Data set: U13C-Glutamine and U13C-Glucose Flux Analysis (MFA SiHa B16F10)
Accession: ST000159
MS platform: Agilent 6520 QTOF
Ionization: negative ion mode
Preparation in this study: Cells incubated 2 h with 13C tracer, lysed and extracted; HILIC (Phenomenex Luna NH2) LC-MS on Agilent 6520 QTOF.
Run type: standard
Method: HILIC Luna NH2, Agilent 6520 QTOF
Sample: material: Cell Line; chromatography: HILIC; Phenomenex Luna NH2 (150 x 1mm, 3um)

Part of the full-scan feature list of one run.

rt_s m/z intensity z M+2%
29 546.967 3.2e3 - -
35 938.935 9.8e3 - -
39 468.965 5.5e3 - -
44 446.969 9.9e3 - -
47 830.949 1.5e4 1 -
47 874.939 3.0e3 - -
48 424.974 1.5e4 1 -
52 425.476 3.2e3 - -
53 1089.928 3.5e3 1 -
57 425.476 2.6e3 - -
72 110.976 4.0e3 - -
86 547.464 4.9e3 - -
87 1030.936 5.1e3 - -
90 524.969 2.6e4 - -
91 568.958 1.3e4 1 -
92 781.955 3.9e3 - -
93 888.938 9.5e3 1 -
93 399.976 8.1e3 - -
94 525.470 6.3e3 - -
94 1138.922 5.8e3 1 7
94 443.966 5.2e3 2 -
94 824.941 3.3e3 1 -
95 421.971 8.5e3 - -
96 780.951 2.0e4 - -
98 546.963 1.7e4 - -
99 569.459 3.4e3 - -
103 247.041 4.0e3 - -
110 471.296 4.4e3 1 -
110 497.311 2.7e3 - -
111 345.093 3.0e3 1 -
113 84.011 3.3e3 - -
114 271.086 5.2e3 - -
115 325.021 5.0e3 1 39
118 247.044 5.6e3 - -
118 145.944 4.1e3 - -
120 101.953 2.5e3 - -
122 175.044 1.5e4 1 -
123 193.055 4.8e3 - -
123 286.913 4.1e3 - -
124 193.909 3.2e3 - -
125 239.914 3.0e3 - -
127 232.925 1.0e4 - -
129 310.900 2.7e3 - -
146 677.549 1.1e4 1 54
150 336.898 3.4e3 1 22
151 310.902 7.1e3 - -
151 390.964 4.7e3 1 19
151 293.891 3.6e3 - -
151 294.889 2.9e3 - -
152 292.891 1.8e4 - -
152 313.078 1.2e4 1 21
152 232.925 1.1e4 - -
152 370.868 8.8e3 1 -
152 165.041 8.5e3 1 8
152 352.858 8.0e3 - -
152 312.987 4.8e3 1 18
152 412.825 3.6e3 1 26
152 441.132 3.5e3 - -
152 599.231 3.0e3 1 29
152 297.046 2.8e3 - -
153 239.059 1.3e4 1 14
153 223.028 8.8e3 1 21
153 172.958 8.7e3 - -
153 395.389 7.6e3 1 -
153 481.426 3.9e3 1 -
153 154.947 3.8e3 - -
153 681.536 3.4e3 1 -
153 430.835 3.3e3 - -
153 330.997 2.6e3 1 17
153 409.406 2.6e3 1 -
153 490.802 2.5e3 1 34
154 687.578 2.4e4 1 23
154 405.156 3.7e3 1 -
154 701.576 2.8e3 1 27
154 667.516 2.6e3 1 -
155 955.972 1.1e4 1 37
155 996.011 7.3e3 1 -
155 980.016 6.8e3 - -
155 451.161 6.0e3 1 13
155 1001.920 3.0e3 - -
156 377.273 1.3e4 1 9
156 289.057 2.6e3 - -
158 888.937 3.5e3 1 -
165 521.964 8.5e3 - -
167 780.950 5.2e3 1 -
175 499.969 1.2e4 1 -
177 547.464 5.3e3 - -
178 525.469 6.7e3 - -
178 543.959 5.4e3 1 -
178 500.471 2.5e3 - -
179 524.968 3.1e4 - -
179 546.963 2.3e4 - -
179 980.945 3.2e3 1 -
181 1088.924 4.0e3 - -
182 568.958 1.6e4 - -
182 1138.921 1.0e4 1 -
182 1030.936 5.8e3 - -
185 569.460 4.4e3 - -
186 1188.918 3.1e3 - -
193 126.905 1.1e4 - -
